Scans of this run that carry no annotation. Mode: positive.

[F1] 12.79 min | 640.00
495.266 100
551.329 63
607.391 33
496.269 32
118.123 26
552.332 25
439.204 23
608.394 14
86.097 12
440.206 7
81.071 7
497.274 6
95.086 6
553.338 5
91.055 5
383.140 4
149.024 3
119.086 3

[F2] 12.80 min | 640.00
495.266 100
551.329 64
607.391 37
496.270 32
552.332 24
118.123 22
439.203 21
608.394 15
86.097 9
440.207 6
497.272 6
95.086 5
81.071 5
553.335 5
91.055 4
149.024 4
383.140 4
609.396 3

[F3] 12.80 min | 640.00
495.267 100
551.330 62
607.392 38
496.270 30
552.333 25
118.123 23
439.204 20
608.396 16
86.097 10
95.086 7
81.071 7
91.055 6
497.273 6
440.205 5
149.024 5
383.142 5
553.338 4
83.086 4

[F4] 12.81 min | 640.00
495.266 100
551.329 65
607.391 37
496.269 35
118.123 31
552.333 27
439.204 25
608.395 16
86.097 15
81.071 10
95.086 7
440.207 6
91.055 6
149.024 6
497.274 5
553.338 5
109.102 5
383.142 5

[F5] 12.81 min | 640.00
495.267 100
551.329 69
118.123 43
607.392 38
496.270 34
86.097 31
552.333 23
439.204 20
81.071 19
95.086 18
149.024 15
91.055 15
608.397 14
93.071 8
83.086 8
109.102 8
85.102 8
96.996 8

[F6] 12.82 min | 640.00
495.266 100
551.329 66
118.123 50
607.391 36
86.097 36
496.269 30
81.071 28
95.086 26
552.332 26
149.023 23
439.204 21
608.395 15
91.055 15
109.102 14
83.086 14
119.086 12
97.102 10
95.050 10

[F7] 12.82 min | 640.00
495.266 100
551.329 66
81.071 63
86.097 58
95.086 58
118.123 57
607.393 40
91.055 40
83.086 33
149.024 32
496.269 32
109.102 29
85.102 28
439.203 23
96.996 23
93.071 22
95.050 22
552.332 20

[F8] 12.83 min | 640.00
495.266 100
118.123 72
551.329 67
95.086 46
86.097 44
607.391 40
81.071 39
313.274 34
496.269 34
149.023 34
109.102 29
552.332 26
439.203 25
83.086 24
85.102 20
91.055 19
97.102 18
551.503 17

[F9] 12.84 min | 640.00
86.097 100
495.267 75
118.123 69
81.071 69
551.333 56
95.086 47
149.024 42
83.087 41
109.102 39
85.102 38
97.102 28
96.995 26
91.055 26
496.267 21
119.086 21
439.204 20
608.395 13
93.071 13

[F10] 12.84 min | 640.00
495.266 100
118.123 73
551.329 63
86.097 62
95.086 62
81.071 53
149.023 46
109.102 37
607.391 34
91.055 33
496.269 32
83.086 31
85.102 29
313.274 28
119.086 27
439.203 24
552.332 23
97.102 22

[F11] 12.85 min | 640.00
86.097 100
118.123 91
81.071 82
95.086 75
495.267 67
551.330 49
83.086 46
91.055 44
149.024 39
109.102 36
85.102 33
97.102 25
607.390 25
119.086 24
93.071 23
496.270 21
95.050 20
96.996 20

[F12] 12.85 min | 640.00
86.097 100
81.071 78
495.266 70
118.123 70
95.086 63
149.023 53
91.055 51
551.328 47
109.102 39
83.086 37
96.996 35
85.102 32
119.086 30
97.102 30
607.389 24
95.050 23
93.070 22
552.335 20

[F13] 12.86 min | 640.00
118.123 100
495.266 73
86.097 61
551.329 49
95.086 47
81.071 42
149.023 40
607.391 29
109.102 27
91.055 23
83.086 23
496.269 23
119.086 23
552.332 18
97.102 18
85.102 18
439.203 15
89.060 15

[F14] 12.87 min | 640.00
86.097 100
81.071 99
118.123 97
95.086 82
495.267 63
91.055 47
149.024 47
83.086 46
85.102 36
119.086 35
109.102 34
93.071 33
96.996 32
551.326 31
89.060 31
97.102 31
95.050 29
496.270 26

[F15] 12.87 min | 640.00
86.097 100
118.123 71
81.071 69
95.086 68
495.266 64
149.023 62
91.055 48
551.329 44
109.102 38
83.086 36
119.086 35
97.102 28
95.050 27
607.391 27
96.996 27
85.102 26
496.270 24
93.070 24

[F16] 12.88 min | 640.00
86.097 100
118.123 78
81.071 69
95.086 66
91.055 49
495.266 48
149.024 47
109.102 35
83.086 32
551.330 30
119.086 27
85.102 25
95.050 25
96.996 23
97.102 23
89.060 21
93.070 18
496.269 17

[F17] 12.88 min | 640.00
118.123 100
86.097 85
95.086 55
81.071 53
495.266 50
149.023 46
551.329 38
109.102 31
91.055 31
83.086 27
119.086 23
85.102 23
97.102 22
607.391 22
89.060 21
496.269 18
93.070 17
95.050 17

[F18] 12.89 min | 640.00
86.097 100
118.123 98
81.071 73
95.086 67
495.266 53
149.023 44
83.086 39
91.055 39
109.102 36
85.102 32
551.329 30
97.102 29
119.086 26
89.060 24
95.050 23
96.996 20
93.070 20
313.274 17

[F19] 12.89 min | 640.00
118.123 100
86.097 89
81.071 76
95.086 76
149.024 48
109.102 47
83.086 46
495.266 41
85.102 41
97.102 34
91.055 32
313.274 32
341.306 27
96.996 24
551.329 23
119.086 23
95.050 19
89.060 19

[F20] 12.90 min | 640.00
95.086 100
86.097 95
81.071 90
118.123 76
83.086 55
85.102 51
109.102 48
91.055 43
149.024 40
97.102 38
495.266 35
313.274 34
341.305 34
119.086 30
551.329 24
96.996 24
95.050 24
123.117 22

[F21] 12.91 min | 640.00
95.086 100
118.123 96
86.097 92
81.071 86
109.102 56
85.102 53
83.086 53
313.274 50
341.305 49
495.266 40
97.102 40
149.023 38
579.535 37
91.055 31
551.329 26
119.086 25
123.117 25
89.060 20

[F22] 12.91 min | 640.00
81.071 100
95.086 100
86.097 97
85.102 64
118.123 63
83.086 54
109.102 54
91.055 42
97.102 41
341.306 37
149.024 35
579.536 35
313.275 35
495.265 30
123.117 27
96.996 26
551.328 23
89.061 23

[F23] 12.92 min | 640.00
95.086 100
86.097 98
81.071 92
118.123 80
109.102 57
83.086 54
85.102 54
91.055 50
149.023 48
495.266 43
97.102 40
313.274 32
119.086 30
341.305 30
96.996 27
579.534 27
551.329 26
123.117 25

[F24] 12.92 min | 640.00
86.097 100
81.071 80
95.086 80
118.123 74
91.055 52
83.086 44
149.023 43
109.102 42
85.102 41
107.050 37
495.267 33
119.086 31
97.102 29
89.060 27
95.050 27
93.071 24
551.327 23
341.305 21

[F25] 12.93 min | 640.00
86.097 100
118.123 93
95.086 75
107.050 75
81.071 68
149.023 50
109.102 45
91.055 42
495.266 41
83.086 40
119.086 33
85.102 32
97.102 30
551.329 27
96.996 26
95.050 24
149.060 24
89.060 23

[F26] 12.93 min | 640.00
107.050 100
86.097 79
118.123 75
81.071 62
95.086 55
91.055 39
149.024 39
495.266 35
83.086 33
119.086 30
109.102 29
85.102 28
149.060 28
97.102 24
93.071 21
551.328 19
96.996 18
95.050 18

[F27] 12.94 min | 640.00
107.050 100
86.097 55
81.071 51
95.086 51
118.123 50
149.023 39
149.060 34
91.055 34
109.102 28
495.266 27
83.086 26
119.086 23
85.102 23
97.102 21
95.050 20
96.996 20
551.329 17
93.070 15

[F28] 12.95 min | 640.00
86.097 100
107.050 91
118.123 80
81.071 67
95.086 60
91.055 47
149.024 45
83.086 35
495.267 35
119.086 35
85.102 33
109.102 30
96.996 27
149.060 24
97.102 24
93.070 22
89.060 21
107.086 20

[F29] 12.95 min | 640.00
118.123 100
86.097 92
107.050 73
95.086 70
81.071 69
149.024 53
91.055 43
109.102 43
495.266 41
83.086 38
119.086 33
85.102 32
97.102 28
551.329 28
96.996 25
149.060 24
93.070 23
95.050 23

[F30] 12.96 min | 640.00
86.097 100
118.123 90
81.071 87
95.086 79
83.086 48
149.024 48
91.055 42
119.086 39
85.102 39
109.102 38
107.050 37
495.267 33
341.306 28
97.102 26
95.050 25
89.060 24
96.996 23
98.985 22

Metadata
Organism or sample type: Ovis aries
Mass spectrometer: SYNAPT G2 HDMS (Waters)
Run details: method: nanoUPLC reverse phase, positive ESI, Synapt G2 HDMS; treatment: untreated control; material: infraspinatus muscle
Project: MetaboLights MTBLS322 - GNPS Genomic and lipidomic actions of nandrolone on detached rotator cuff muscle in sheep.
